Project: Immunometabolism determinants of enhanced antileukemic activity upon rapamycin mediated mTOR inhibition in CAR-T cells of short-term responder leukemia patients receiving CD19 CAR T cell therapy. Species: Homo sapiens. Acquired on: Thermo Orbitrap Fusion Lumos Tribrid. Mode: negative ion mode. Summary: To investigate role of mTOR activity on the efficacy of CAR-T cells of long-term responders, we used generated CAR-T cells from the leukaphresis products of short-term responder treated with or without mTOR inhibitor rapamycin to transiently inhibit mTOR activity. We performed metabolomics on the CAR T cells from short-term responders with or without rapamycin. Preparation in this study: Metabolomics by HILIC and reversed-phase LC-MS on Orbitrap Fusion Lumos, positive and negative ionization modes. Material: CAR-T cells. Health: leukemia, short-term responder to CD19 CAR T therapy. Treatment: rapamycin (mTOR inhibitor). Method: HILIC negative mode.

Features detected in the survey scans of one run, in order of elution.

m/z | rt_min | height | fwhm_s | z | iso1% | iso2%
288.9871 | 12.89 | 1.1e5 | 4 | - | - | -
196.9323 | 12.89 | 7.4e4 | 4 | - | - | -
399.0830 | 12.89 | 5.6e4 | 9 | - | - | -
178.9634 | 12.89 | 5.1e4 | 5 | - | - | -
565.0485 | 12.90 | 4.6e5 | 5 | 1 | 17 | 5
174.9375 | 12.90 | 3.2e5 | 5 | - | - | -
85.0044 | 12.90 | 1.9e5 | 15 | - | - | -
79.9574 | 12.90 | 1.5e5 | 4 | - | - | -
254.9039 | 12.90 | 1.4e5 | 4 | - | - | -
97.9595 | 12.90 | 1.4e5 | 5 | - | - | -
314.8960 | 12.90 | 1.2e5 | 6 | - | - | -
265.9195 | 12.90 | 8.6e4 | 6 | - | - | -
336.8683 | 12.90 | 5.4e4 | 3 | - | - | -
294.9936 | 12.90 | 4.4e4 | 32 | - | - | -
336.8779 | 12.91 | 1.3e5 | 6 | - | - | -
238.9010 | 12.91 | 7.8e4 | 7 | - | - | -
200.9448 | 12.91 | 4.4e4 | 6 | - | - | -
292.9049 | 12.91 | 4.3e4 | 4 | - | - | -
113.0214 | 12.94 | 1.6e5 | 5 | - | - | -
124.1219 | 12.94 | 1.0e5 | 127 | - | - | -
98.9724 | 12.95 | 2.0e5 | 16 | - | - | -
354.0616 | 12.95 | 1.1e5 | 4 | - | - | -
261.0729 | 12.95 | 4.1e4 | 4 | - | - | -
115.0401 | 12.96 | 2.2e5 | 5 | - | - | -
140.0119 | 12.96 | 9.8e4 | 25 | - | - | -
121.0296 | 12.96 | 1.9e5 | 8 | - | - | -
254.9134 | 12.98 | 2.8e5 | 14 | - | - | -
456.8464 | 12.98 | 7.6e4 | 24 | - | - | -
450.8295 | 12.98 | 6.2e4 | 24 | - | - | -
88.9881 | 12.99 | 1.7e5 | 11 | - | - | -
131.0350 | 12.99 | 7.1e4 | 10 | - | - | -
115.0401 | 13.00 | 2.2e5 | 5 | - | - | -
338.0666 | 13.00 | 1.7e5 | 4 | 1 | 11 | -
466.8015 | 13.00 | 4.5e4 | 24 | - | - | -
246.9502 | 13.01 | 5.3e4 | 24 | - | - | -
191.0388 | 13.02 | 6.6e4 | 5 | - | - | -
129.0194 | 13.03 | 1.2e5 | 5 | - | - | -
129.0558 | 13.04 | 1.4e5 | 3 | - | - | -
127.0013 | 13.04 | 1.2e5 | 7 | - | - | -
178.9728 | 13.05 | 4.3e5 | 72 | - | - | -
113.0214 | 13.05 | 1.6e5 | 3 | - | - | -
96.9758 | 13.05 | 1.4e5 | 9 | - | - | -
85.0044 | 13.05 | 1.4e5 | 4 | - | - | -
114.0276 | 13.06 | 2.1e5 | 6 | - | - | -
88.9881 | 13.06 | 1.8e5 | 37 | - | - | -
103.0037 | 13.06 | 1.1e5 | 4 | - | - | -
191.0066 | 13.06 | 6.1e4 | 24 | - | - | -
239.0167 | 13.09 | 3.3e5 | 10 | 1 | 7 | -
98.9719 | 13.09 | 2.1e5 | 2 | - | - | -
121.0296 | 13.09 | 1.9e5 | 4 | - | - | -
198.9833 | 13.10 | 1.8e5 | 29 | - | - | -
96.9759 | 13.11 | 1.6e5 | 7 | - | - | -
234.9138 | 13.11 | 1.3e5 | 29 | - | - | -
103.0037 | 13.11 | 1.1e5 | 8 | - | - | -
127.0013 | 13.13 | 1.2e5 | 4 | - | - | -
98.9739 | 13.13 | 5.2e4 | 19 | - | - | -
231.9785 | 13.13 | 1.5e5 | 104 | - | - | -
129.0194 | 13.13 | 1.3e5 | 7 | - | - | -
298.9317 | 13.13 | 1.1e5 | 33 | - | - | -
154.0623 | 13.13 | 8.9e4 | 33 | - | - | -
265.9290 | 13.13 | 6.9e4 | 29 | - | - | -
112.9877 | 13.13 | 4.4e4 | 52 | - | - | -
98.9720 | 13.14 | 2.1e5 | 20 | - | - | -
113.0214 | 13.14 | 1.6e5 | 6 | - | - | -
114.0277 | 13.15 | 2.1e5 | 6 | - | - | -
121.0296 | 13.17 | 1.9e5 | 5 | - | - | -
252.9244 | 13.18 | 1.5e5 | 28 | - | - | -
274.9045 | 13.18 | 6.5e4 | 40 | - | - | -
238.9106 | 13.18 | 4.8e4 | 30 | - | - | -
129.0558 | 13.19 | 1.6e5 | 15 | - | - | -
299.9580 | 13.20 | 6.0e4 | 49 | - | - | -
237.0915 | 13.20 | 5.1e4 | 55 | - | - | -
425.0811 | 13.21 | 1.4e5 | 6 | 1 | 15 | -
129.0194 | 13.21 | 1.2e5 | 20 | - | - | -
426.0225 | 13.21 | 4.8e4 | 31 | - | - | -
85.0044 | 13.21 | 2.3e5 | 42 | - | - | -
260.9758 | 13.21 | 8.8e4 | 49 | - | - | -
202.9456 | 13.21 | 4.8e4 | 28 | - | - | -
131.0350 | 13.22 | 8.4e4 | 10 | - | - | -
101.0245 | 13.25 | 2.2e5 | 23 | - | - | -
242.0800 | 13.25 | 1.8e5 | 31 | 1 | 8 | -
121.0296 | 13.26 | 2.0e5 | 6 | - | - | -
156.9976 | 13.26 | 9.9e4 | 95 | - | - | -
168.0432 | 13.30 | 1.5e5 | 31 | - | - | -
101.0245 | 13.30 | 2.3e5 | 3 | - | - | -
280.0357 | 13.30 | 8.1e4 | 22 | - | - | -
368.8249 | 13.30 | 5.4e4 | 33 | - | - | -
292.8916 | 13.30 | 4.1e4 | 63 | - | - | -
121.0295 | 13.31 | 2.2e5 | 5 | - | - | -
127.0013 | 13.31 | 1.2e5 | 52 | - | - | -
119.0171 | 13.32 | 1.8e5 | 31 | - | - | -
131.0350 | 13.32 | 9.0e4 | 6 | - | - | -
256.9612 | 13.32 | 4.4e4 | 57 | - | - | -
129.0557 | 13.33 | 1.6e5 | 2 | - | - | -
94.9807 | 13.33 | 1.5e5 | 31 | - | - | -
96.9731 | 13.35 | 4.6e4 | 22 | - | - | -
263.9400 | 13.35 | 4.3e4 | 57 | - | - | -
236.9483 | 13.36 | 6.1e4 | 125 | - | - | -
101.0244 | 13.37 | 2.3e5 | 4 | - | - | -
276.9404 | 13.37 | 1.1e5 | 35 | - | - | -
132.8679 | 13.38 | 2.7e5 | 50 | - | - | -
121.0295 | 13.38 | 2.0e5 | 4 | - | - | -
96.9760 | 13.38 | 1.7e5 | 8 | - | - | -
96.9727 | 13.40 | 6.8e4 | 21 | - | - | -
129.0557 | 13.42 | 1.7e5 | 6 | - | - | -
273.9787 | 13.43 | 4.8e4 | 44 | - | - | -
132.8679 | 13.44 | 2.7e5 | 6 | - | - | -
127.0765 | 13.46 | 5.0e4 | 53 | - | - | -
171.0663 | 13.47 | 2.1e5 | 57 | - | - | -
72.9931 | 13.47 | 1.5e5 | 50 | - | - | -
196.9943 | 13.47 | 9.3e4 | 71 | - | - | -
121.0295 | 13.48 | 2.1e5 | 5 | - | - | -
179.0382 | 13.48 | 9.7e4 | 146 | - | - | -
96.9759 | 13.48 | 9.1e4 | 3 | - | - | -
184.0102 | 13.48 | 5.5e4 | 15 | - | - | -
165.0194 | 13.49 | 6.4e4 | 81 | - | - | -
178.9602 | 13.50 | 8.9e4 | 21 | - | - | -
173.9575 | 13.50 | 6.7e4 | 114 | - | - | -
115.0401 | 13.52 | 2.7e5 | 29 | - | - | -
131.0350 | 13.52 | 1.0e5 | 13 | - | - | -
161.0456 | 13.52 | 9.5e4 | 125 | - | - | -
117.0194 | 13.53 | 4.0e5 | 139 | - | - | -
238.9813 | 13.53 | 1.7e5 | 21 | 1 | 14 | -
236.9923 | 13.53 | 1.5e5 | 23 | 1 | 16 | -
154.9474 | 13.53 | 1.1e5 | 112 | - | - | -
359.0150 | 13.53 | 6.6e4 | 93 | 1 | 24 | -
254.9487 | 13.53 | 6.3e4 | 27 | - | - | -
298.9192 | 13.53 | 5.4e4 | 19 | - | - | -
342.9666 | 13.53 | 4.6e4 | 17 | - | - | -
260.9632 | 13.54 | 1.4e5 | 25 | 1 | 18 | -
175.0613 | 13.54 | 4.1e4 | 56 | - | - | -
258.9265 | 13.54 | 4.0e4 | 18 | - | - | -
132.8679 | 13.55 | 2.8e5 | 10 | - | - | -
283.0286 | 13.55 | 1.1e5 | 31 | - | - | -
336.9499 | 13.55 | 6.3e4 | 22 | - | - | -
121.0445 | 13.56 | 1.3e5 | 66 | - | - | -
145.0506 | 13.56 | 8.1e4 | 124 | - | - | -
94.9807 | 13.59 | 1.7e5 | 14 | - | - | -
166.9838 | 13.59 | 4.4e4 | 92 | - | - | -
101.0244 | 13.62 | 2.2e5 | 5 | - | - | -
121.0295 | 13.63 | 2.3e5 | 6 | - | - | -
236.9713 | 13.65 | 1.5e5 | 146 | - | - | -
287.9943 | 13.65 | 4.1e5 | 96 | - | - | -
96.9761 | 13.67 | 1.0e5 | 2 | - | - | -
133.0143 | 13.68 | 2.9e5 | 9 | - | - | -
131.0350 | 13.68 | 1.1e5 | 24 | - | - | -
101.0244 | 13.69 | 2.2e5 | 4 | - | - | -
130.9573 | 13.69 | 5.4e4 | 98 | - | - | -
132.8679 | 13.74 | 2.7e5 | 8 | - | - | -
121.0444 | 13.74 | 1.2e5 | 5 | - | - | -
94.9806 | 13.77 | 1.7e5 | 3 | - | - | -
121.0444 | 13.77 | 1.2e5 | 74 | - | - | -
234.8722 | 13.77 | 6.3e4 | 92 | - | - | -
215.9600 | 13.78 | 3.3e5 | 40 | - | - | -
240.8708 | 13.81 | 1.0e5 | 93 | - | - | -
237.8712 | 13.81 | 7.1e4 | 87 | - | - | -
210.9100 | 13.82 | 3.0e5 | 106 | - | - | -
121.0295 | 13.82 | 2.2e5 | 10 | - | - | -
94.9806 | 13.83 | 1.5e5 | 3 | - | - | -
142.0203 | 13.83 | 1.4e5 | 71 | - | - | -
236.8704 | 13.84 | 4.1e4 | 85 | - | - | -
243.9312 | 13.85 | 9.4e4 | 87 | - | - | -
121.0295 | 13.86 | 2.2e5 | 10 | - | - | -
308.8871 | 13.86 | 5.9e4 | 86 | - | - | -
96.9762 | 13.88 | 1.1e5 | 9 | - | - | -
292.9138 | 13.89 | 1.7e5 | 125 | - | - | -
94.9806 | 13.89 | 1.6e5 | 3 | - | - | -
112.9877 | 13.89 | 4.2e4 | 16 | - | - | -
101.0244 | 13.90 | 2.2e5 | 5 | - | - | -
239.8713 | 13.92 | 4.3e4 | 88 | - | - | -
101.0244 | 13.93 | 2.2e5 | 4 | - | - | -
94.9807 | 13.95 | 1.6e5 | 5 | - | - | -
254.9591 | 13.97 | 2.3e5 | 125 | 1 | 6 | -
368.8996 | 13.97 | 7.5e4 | 82 | - | - | -
374.9167 | 13.98 | 5.4e4 | 113 | - | - | -
238.8701 | 14.00 | 7.6e4 | 87 | - | - | -
242.8729 | 14.00 | 4.0e4 | 73 | - | - | -
101.0244 | 14.01 | 2.2e5 | 3 | - | - | -
132.8679 | 14.02 | 2.4e5 | 4 | - | - | -
111.0088 | 14.04 | 9.6e4 | 3 | - | - | -
87.0088 | 14.05 | 1.9e5 | 9 | - | - | -
218.9596 | 14.07 | 4.0e4 | 87 | - | - | -
101.0244 | 14.09 | 2.2e5 | 4 | - | - | -
94.9807 | 14.12 | 1.5e5 | 3 | - | - | -
111.0088 | 14.12 | 9.9e4 | 56 | - | - | -
101.0244 | 14.13 | 2.2e5 | 4 | - | - | -
276.9405 | 14.13 | 1.1e5 | 87 | - | - | -
390.9649 | 14.13 | 1.0e5 | 78 | - | - | -
131.0349 | 14.14 | 8.0e4 | 3 | - | - | -
94.9806 | 14.17 | 1.4e5 | 5 | - | - | -
87.0088 | 14.20 | 2.0e5 | 18 | - | - | -
233.9785 | 14.21 | 1.8e5 | 89 | - | - | -
96.9761 | 14.21 | 8.4e4 | 4 | - | - | -
268.9421 | 14.23 | 4.6e5 | 89 | - | - | -
94.9806 | 14.23 | 1.3e5 | 2 | - | - | -
234.9758 | 14.24 | 3.9e5 | 146 | - | - | -
230.9802 | 14.24 | 1.7e5 | 92 | - | - | -
208.9210 | 14.25 | 7.7e4 | 87 | - | - | -
382.8827 | 14.25 | 4.0e4 | 74 | - | - | -
101.0244 | 14.31 | 2.3e5 | 12 | - | - | -
220.9959 | 14.31 | 6.4e4 | 110 | - | - | -
96.9761 | 14.33 | 8.7e4 | 4 | - | - | -
244.9653 | 14.35 | 5.8e4 | 37 | - | - | -
132.8679 | 14.37 | 2.0e5 | 9 | - | - | -
240.9696 | 14.37 | 1.6e5 | 35 | - | - | -
94.9806 | 14.39 | 1.4e5 | 4 | - | - | -
101.0244 | 14.40 | 2.2e5 | 3 | - | - | -
242.9664 | 14.41 | 9.4e4 | 36 | - | - | -
120.0568 | 14.45 | 4.1e4 | 132 | - | - | -
87.0088 | 14.46 | 2.0e5 | 7 | - | - | -
101.0244 | 14.50 | 2.5e5 | 5 | - | - | -
132.8678 | 14.50 | 2.5e5 | 4 | - | - | -
96.9602 | 14.52 | 1.0e5 | 37 | - | - | -
245.9837 | 14.54 | 4.9e4 | 121 | - | - | -
132.8678 | 14.55 | 2.6e5 | 3 | - | - | -
96.9761 | 14.55 | 1.3e5 | 5 | - | - | -
124.0404 | 14.55 | 5.7e4 | 141 | - | - | -
75.0088 | 14.56 | 4.3e5 | 143 | 1 | 3 | -
101.0244 | 14.58 | 2.3e5 | 5 | - | - | -
314.9787 | 14.60 | 1.2e5 | 89 | - | - | -
245.9438 | 14.61 | 7.2e4 | 75 | - | - | -
202.9874 | 14.62 | 5.2e4 | 89 | - | - | -
109.0408 | 14.63 | 6.3e4 | 99 | - | - | -
132.8678 | 14.65 | 2.8e5 | 6 | - | - | -
127.0013 | 14.65 | 1.1e5 | 44 | - | - | -
170.8333 | 14.65 | 9.3e4 | 34 | - | - | -
168.8363 | 14.65 | 6.2e4 | 34 | - | - | -
172.8305 | 14.65 | 4.3e4 | 34 | - | - | -
101.0244 | 14.68 | 2.6e5 | 6 | - | - | -
303.9525 | 14.68 | 4.2e4 | 76 | - | - | -
87.0088 | 14.69 | 2.1e5 | 12 | 1 | 5 | -
90.0278 | 14.70 | 4.9e4 | 146 | - | - | -
101.0244 | 14.72 | 2.3e5 | 3 | - | - | -
96.9761 | 14.72 | 1.3e5 | 3 | - | - | -
157.0870 | 14.75 | 1.2e5 | 147 | - | - | -
122.0248 | 14.75 | 7.5e4 | 124 | - | - | -
171.1027 | 14.76 | 1.4e5 | 148 | - | - | -
101.0244 | 14.77 | 2.3e5 | 6 | - | - | -
117.0557 | 14.77 | 6.9e4 | 127 | - | - | -
135.0452 | 14.77 | 4.4e4 | 137 | - | - | -
96.9762 | 14.79 | 1.2e5 | 5 | - | - | -
374.9922 | 14.79 | 7.9e4 | 67 | - | - | -
235.9736 | 14.80 | 4.0e4 | 41 | - | - | -
103.0401 | 14.82 | 1.1e5 | 137 | - | - | -
339.2001 | 14.82 | 8.2e4 | 50 | 1 | 26 | -
115.0401 | 14.84 | 3.2e5 | 88 | - | - | -
381.0094 | 14.84 | 4.7e4 | 66 | - | - | -
132.8678 | 14.85 | 2.9e5 | 9 | - | - | -
292.9459 | 14.85 | 4.9e4 | 36 | - | - | -
269.2122 | 14.85 | 4.5e4 | 53 | - | - | -
326.1878 | 14.85 | 4.0e4 | 31 | - | - | -
185.1184 | 14.86 | 6.4e4 | 127 | - | - | -
96.9761 | 14.87 | 1.3e5 | 3 | - | - | -
127.0401 | 14.87 | 4.1e4 | 121 | - | - | -
286.8984 | 14.87 | 6.2e4 | 85 | - | - | -
132.8678 | 14.88 | 2.9e5 | 3 | - | - | -
223.0200 | 14.88 | 6.4e4 | 122 | - | - | -
309.1711 | 14.89 | 4.5e4 | 115 | - | - | -
129.0557 | 14.90 | 2.2e5 | 95 | - | - | -
94.9806 | 14.90 | 1.4e5 | 32 | - | - | -
297.1531 | 14.90 | 6.1e4 | 117 | - | - | -
96.9762 | 14.91 | 1.4e5 | 5 | - | - | -
143.0714 | 14.92 | 1.4e5 | 146 | - | - | -
87.0088 | 14.93 | 2.2e5 | 27 | - | - | -
101.0244 | 14.94 | 2.4e5 | 8 | 1 | 7 | -
223.0283 | 14.94 | 7.3e4 | 36 | - | - | -
122.0329 | 14.94 | 4.9e4 | 136 | - | - | -
273.9787 | 14.94 | 4.4e4 | 35 | - | - | -
293.1760 | 14.95 | 2.7e5 | 115 | 1 | 19 | -
121.0295 | 14.95 | 2.7e5 | 62 | - | - | -
134.8653 | 14.95 | 2.4e5 | 43 | - | - | -
325.1845 | 14.95 | 1.8e5 | 121 | - | - | -
138.0197 | 14.95 | 1.4e5 | 141 | 1 | 6 | -
131.0350 | 14.95 | 9.6e4 | 49 | - | - | -
165.0408 | 14.95 | 6.9e4 | 23 | - | - | -
236.1054 | 14.95 | 5.7e4 | 33 | - | - | -
352.9281 | 14.95 | 5.0e4 | 66 | - | - | -
255.2330 | 14.96 | 4.5e5 | 146 | 1 | 17 | -
132.8678 | 14.96 | 2.9e5 | 4 | - | - | -
311.1688 | 14.96 | 1.7e5 | 114 | - | - | -
98.9719 | 14.96 | 9.2e4 | 35 | - | - | -
136.8629 | 14.96 | 8.6e4 | 46 | - | - | -
234.9209 | 14.96 | 6.0e4 | 79 | - | - | -
235.9536 | 14.96 | 5.2e4 | 35 | - | - | -
159.0663 | 14.96 | 4.6e4 | 113 | - | - | -
286.9120 | 14.96 | 4.4e4 | 22 | - | - | -
210.9313 | 14.97 | 1.4e5 | 35 | - | - | -
174.9540 | 14.97 | 1.0e5 | 114 | - | - | -
221.1547 | 14.97 | 5.9e4 | 36 | - | - | -
208.9346 | 14.97 | 2.8e5 | 36 | - | - | -
232.9248 | 14.97 | 2.7e5 | 113 | - | - | -
299.0062 | 14.97 | 1.9e5 | 79 | - | - | -
239.0597 | 14.97 | 8.4e4 | 36 | - | - | -
137.0355 | 15.00 | 7.9e4 | 2 | - | - | -
96.0091 | 15.01 | 1.7e5 | 2 | - | - | -
93.0095 | 15.01 | 1.3e5 | 3 | - | - | -
125.0357 | 15.02 | 1.5e5 | 4 | - | - | -
100.0040 | 15.02 | 1.0e5 | 3 | - | - | -
88.0041 | 15.02 | 8.1e4 | 14 | - | - | -
117.0194 | 15.03 | 3.1e5 | 16 | - | - | -
121.0407 | 15.03 | 7.0e4 | 3 | - | - | -
139.0513 | 15.03 | 5.1e4 | 4 | - | - | -
78.9189 | 15.03 | 5.0e4 | 9 | - | - | -
85.0044 | 15.04 | 4.0e5 | 15 | - | - | -
72.9931 | 15.04 | 2.6e5 | 22 | - | - | -
114.0197 | 15.04 | 1.6e5 | 12 | - | - | -
102.0197 | 15.04 | 1.4e5 | 3 | - | - | -
90.0098 | 15.04 | 9.5e4 | 5 | - | - | -
74.0248 | 15.04 | 6.9e4 | 4 | - | - | -
80.9169 | 15.04 | 5.0e4 | 9 | - | - | -
90.0197 | 15.05 | 8.1e4 | 4 | - | - | -
132.0303 | 15.05 | 6.5e4 | 16 | - | - | -
93.0095 | 15.08 | 1.1e5 | 3 | 1 | 5 | -
99.0087 | 15.08 | 4.0e4 | 2 | - | - | -
208.9842 | 15.08 | 6.9e4 | 15 | - | - | -
103.0037 | 15.08 | 6.4e4 | 17 | - | - | -
173.0091 | 15.08 | 5.3e4 | 21 | - | - | -
102.0197 | 15.09 | 1.6e5 | 3 | - | - | -
116.0353 | 15.10 | 1.3e5 | 10 | 1 | 4 | -
90.0197 | 15.10 | 7.3e4 | 11 | - | - | -
412.9829 | 15.12 | 6.2e4 | 12 | - | - | -
512.9766 | 15.12 | 4.0e4 | 10 | - | - | -
227.9827 | 15.13 | 5.1e4 | 12 | - | - | -
462.9799 | 15.13 | 4.7e4 | 11 | - | - | -
111.0200 | 15.14 | 1.7e5 | 14 | - | - | -
102.0197 | 15.14 | 1.7e5 | 13 | - | - | -
137.0357 | 15.14 | 1.2e5 | 9 | - | - | -
92.0116 | 15.14 | 6.4e4 | 10 | - | - | -
94.0047 | 15.14 | 4.1e4 | 13 | - | - | -
87.0452 | 15.15 | 8.1e4 | 6 | - | - | -
96.9602 | 15.15 | 7.4e4 | 14 | - | - | -
166.9937 | 15.18 | 4.0e4 | 169 | - | - | -
293.0030 | 15.20 | 4.5e4 | 18 | - | - | -
260.9967 | 15.22 | 4.5e4 | 21 | - | - | -
74.0248 | 15.23 | 1.1e5 | 12 | - | - | -
194.9465 | 15.26 | 1.5e5 | 17 | - | - | -
411.0074 | 15.26 | 9.9e4 | 13 | - | - | -
176.9360 | 15.26 | 9.0e4 | 13 | - | - | -
314.9056 | 15.26 | 5.3e4 | 14 | - | - | -
243.0062 | 15.26 | 5.0e4 | 18 | - | - | -
328.9842 | 15.27 | 5.2e4 | 13 | - | - | -
278.9873 | 15.28 | 5.7e4 | 14 | - | - | -
134.0360 | 15.29 | 4.3e5 | 5 | 1 | 7 | 3
99.0200 | 15.29 | 3.8e5 | 6 | - | - | -
125.0356 | 15.29 | 3.8e5 | 4 | 1 | 5 | -
86.0247 | 15.29 | 3.6e5 | 6 | - | - | -
108.0203 | 15.29 | 3.5e5 | 5 | - | - | -
121.0407 | 15.29 | 3.5e5 | 5 | 1 | 7 | 9
111.0200 | 15.29 | 3.4e5 | 5 | - | - | -
90.0098 | 15.29 | 3.2e5 | 4 | - | - | -
113.0356 | 15.29 | 3.2e5 | 5 | 1 | 5 | 13
96.0091 | 15.29 | 2.9e5 | 5 | - | - | -
137.0356 | 15.29 | 2.6e5 | 5 | 1 | 6 | -
84.0091 | 15.29 | 2.5e5 | 5 | - | - | -
93.0094 | 15.29 | 2.4e5 | 5 | - | - | -
139.0513 | 15.29 | 2.2e5 | 5 | 1 | 6 | -
140.0465 | 15.29 | 1.9e5 | 5 | - | - | -
152.0465 | 15.29 | 1.9e5 | 5 | - | - | -
119.0251 | 15.29 | 1.9e5 | 5 | - | - | -
116.0254 | 15.29 | 1.9e5 | 5 | - | - | -
164.0465 | 15.29 | 1.7e5 | 5 | 1 | 7 | -
114.0196 | 15.29 | 1.7e5 | 6 | - | - | -
74.0247 | 15.29 | 1.7e5 | 6 | - | - | -
127.0513 | 15.29 | 1.6e5 | 6 | - | - | -
123.0200 | 15.29 | 1.6e5 | 4 | - | - | -
116.0353 | 15.29 | 1.5e5 | 11 | - | - | -
120.0203 | 15.29 | 1.5e5 | 5 | - | - | -
166.0621 | 15.29 | 1.5e5 | 5 | - | - | -
138.0309 | 15.29 | 1.4e5 | 4 | - | - | -
104.0255 | 15.29 | 1.4e5 | 5 | - | - | -
110.0247 | 15.29 | 1.4e5 | 5 | - | - | -
112.0404 | 15.29 | 1.4e5 | 5 | - | - | -
169.0618 | 15.29 | 1.4e5 | 5 | - | - | -
178.0622 | 15.29 | 1.3e5 | 5 | - | - | -
160.0516 | 15.29 | 1.3e5 | 5 | - | - | -
81.0458 | 15.29 | 1.3e5 | 5 | - | - | -
126.0309 | 15.29 | 1.2e5 | 5 | - | - | -
155.0462 | 15.29 | 1.1e5 | 5 | - | - | -
89.0145 | 15.29 | 1.1e5 | 5 | - | - | -
146.0360 | 15.29 | 1.1e5 | 5 | - | - | -
150.0309 | 15.29 | 1.1e5 | 5 | - | - | -
151.0513 | 15.29 | 1.0e5 | 5 | - | - | -
154.0622 | 15.29 | 1.0e5 | 5 | - | - | -
128.0353 | 15.29 | 9.9e4 | 6 | - | - | -
141.0305 | 15.29 | 8.6e4 | 5 | - | - | -
101.0356 | 15.29 | 7.9e4 | 5 | - | - | -
179.0574 | 15.29 | 7.8e4 | 5 | - | - | -
79.0301 | 15.29 | 7.3e4 | 5 | - | - | -
111.0563 | 15.29 | 7.3e4 | 5 | - | - | -
191.0574 | 15.29 | 7.2e4 | 5 | - | - | -
135.0200 | 15.29 | 7.0e4 | 4 | - | - | -
94.0047 | 15.29 | 7.0e4 | 4 | - | - | -
153.0306 | 15.29 | 6.2e4 | 5 | - | - | -
176.0465 | 15.29 | 6.1e4 | 5 | - | - | -
135.0312 | 15.29 | 6.0e4 | 5 | - | - | -
149.0356 | 15.29 | 5.7e4 | 5 | - | - | -
129.0305 | 15.29 | 5.4e4 | 5 | - | - | -
132.0203 | 15.29 | 5.4e4 | 5 | - | - | -
167.0461 | 15.29 | 5.3e4 | 4 | - | - | -
194.0570 | 15.29 | 5.3e4 | 4 | - | - | -
